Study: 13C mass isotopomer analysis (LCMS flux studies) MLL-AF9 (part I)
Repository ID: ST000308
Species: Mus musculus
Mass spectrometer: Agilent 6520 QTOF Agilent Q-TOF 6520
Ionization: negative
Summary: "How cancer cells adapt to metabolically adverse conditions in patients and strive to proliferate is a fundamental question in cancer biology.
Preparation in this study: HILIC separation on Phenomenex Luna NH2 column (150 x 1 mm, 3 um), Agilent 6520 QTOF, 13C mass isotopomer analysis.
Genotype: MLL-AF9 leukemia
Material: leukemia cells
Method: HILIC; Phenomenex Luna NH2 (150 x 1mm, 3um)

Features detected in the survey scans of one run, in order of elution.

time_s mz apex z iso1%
493 423.091 1.6e3 - -
493 678.543 1.4e3 - -
494 781.550 4.3e3 - -
494 674.485 2.8e3 - -
494 261.055 2.6e3 1 22
494 701.511 2.6e3 - -
494 274.048 2.2e3 - -
494 331.099 1.7e3 - -
494 394.279 1.4e3 - -
494 516.155 1.3e3 - -
494 445.225 1.2e3 - -
495 872.577 2.8e3 - -
495 829.574 2.5e3 - -
495 686.611 2.1e3 - -
495 330.080 1.8e3 - -
495 388.131 1.5e3 - -
495 515.277 1.5e3 - -
495 173.090 1.4e3 - -
495 683.584 1.3e3 - -
496 846.649 3.6e3 - -
496 119.041 2.6e3 - -
496 502.100 2.5e3 - -
496 634.513 2.2e3 1 64
496 702.529 1.8e3 - -
496 138.970 1.6e3 - -
496 269.977 1.6e3 - -
496 580.081 1.6e3 - -
496 271.157 1.5e3 - -
496 271.982 1.4e3 - -
497 270.974 4.6e3 - -
497 198.989 3.4e3 - -
497 272.980 3.1e3 - -
497 347.088 1.6e3 - -
498 217.115 3.7e3 - -
498 933.553 3.6e3 1 65
498 309.081 3.1e3 - -
498 392.118 2.7e3 - -
498 875.574 2.7e3 1 53
498 962.578 1.9e3 - -
498 171.136 1.7e3 - -
